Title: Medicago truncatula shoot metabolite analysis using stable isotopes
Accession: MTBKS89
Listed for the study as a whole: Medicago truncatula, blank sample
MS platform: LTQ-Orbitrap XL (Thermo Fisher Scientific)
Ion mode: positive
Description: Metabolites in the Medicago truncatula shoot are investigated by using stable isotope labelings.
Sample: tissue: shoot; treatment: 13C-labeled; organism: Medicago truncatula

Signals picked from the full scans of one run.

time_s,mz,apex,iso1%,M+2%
1416,494.319,2.3e5,-,-
1416,498.332,2.2e5,-,-
1416,256.166,2.2e5,-,-
1416,105.091,2.1e5,-,-
1416,487.241,2.0e5,-,-
1416,425.243,2.0e5,-,-
1416,257.169,1.9e5,-,-
1416,491.254,1.8e5,-,-
1416,501.281,1.7e5,-,-
1416,486.237,1.6e5,-,-
1416,502.284,1.5e5,-,-
1416,475.285,1.4e5,-,-
1416,493.315,1.3e5,-,-
1416,255.163,1.2e5,-,-
1422,438.198,1.2e5,-,-
1424,345.145,2.1e5,-,-
1424,360.196,1.4e5,-,-
1424,475.277,1.4e5,-,-
1424,359.192,1.4e5,-,-
1424,474.273,1.3e5,-,-
1424,361.199,1.2e5,-,-
1428,420.175,6.7e5,-,-
1428,396.187,5.7e5,-,-
1428,413.213,5.3e5,-,-
1428,442.248,4.5e5,-,-
1428,220.079,4.3e5,-,-
1428,816.419,4.1e5,-,-
1428,817.423,4.1e5,-,-
1428,219.577,3.7e5,-,-
1428,818.426,3.6e5,60,26
1428,815.416,3.5e5,-,-
1428,127.112,3.3e5,9,-
1428,395.183,3.2e5,-,-
1428,383.193,2.9e5,-,-
1428,220.580,2.9e5,-,-
1428,441.244,2.9e5,-,-
1428,412.210,2.9e5,-,-
1428,800.396,2.8e5,-,-
1428,382.189,2.8e5,-,-
1428,814.412,2.8e5,-,-
1428,219.075,2.7e5,-,-
1428,799.393,2.7e5,-,-
1428,798.390,2.6e5,-,-
1428,109.101,2.6e5,-,-
1428,801.399,2.5e5,-,-
1428,381.186,2.2e5,-,-
1428,384.196,2.1e5,-,-
1428,821.375,1.9e5,-,-
1428,365.182,1.9e5,-,-
1428,822.378,1.9e5,71,-
1428,394.180,1.7e5,-,-
1428,364.179,1.7e5,-,-
1428,812.406,1.7e5,-,-
1428,813.409,1.7e5,-,-
1428,218.574,1.7e5,-,-
1428,797.386,1.6e5,-,-
1428,411.206,1.6e5,-,-
1428,820.372,1.5e5,-,-
1428,439.150,1.4e5,-,-
1428,438.147,1.3e5,-,-
1428,380.183,1.3e5,-,-
1428,363.175,1.3e5,-,-
1429,526.220,1.4e5,55,-
1438,795.218,2.7e5,-,-
1438,793.212,2.5e5,-,-
1438,403.219,2.5e5,-,-
1438,794.215,2.4e5,-,-
1438,814.282,2.4e5,-,-
1438,792.208,2.4e5,-,-
1438,402.215,2.4e5,-,-
1438,815.285,2.3e5,75,58
1438,796.222,2.3e5,-,-
1438,813.279,2.2e5,-,-
1438,401.212,2.2e5,-,-
1438,797.225,2.1e5,65,52
1438,791.205,1.9e5,-,-
1438,400.209,1.8e5,-,-
1438,812.276,1.6e5,-,-
1438,790.202,1.6e5,-,-
1438,811.272,1.3e5,-,-
1438,810.269,1.2e5,-,-
1440,429.208,3.6e5,-,-
1440,448.222,3.1e5,-,-
1440,449.225,2.8e5,-,-
1440,447.218,2.8e5,-,-
1440,450.228,2.5e5,44,-
1440,512.150,2.2e5,-,-
1440,513.153,2.2e5,-,-
1440,514.156,2.1e5,-,-
1440,511.146,1.9e5,-,-
1440,433.221,1.7e5,-,-
1440,515.160,1.6e5,53,-
1440,446.215,1.6e5,-,-
1440,510.143,1.2e5,-,-
1442,450.266,5.9e5,-,-
1442,453.276,5.8e5,-,-
1442,449.262,3.6e5,-,-
1442,387.261,3.4e5,-,-
1442,454.279,3.3e5,34,-
1442,386.257,3.3e5,-,-
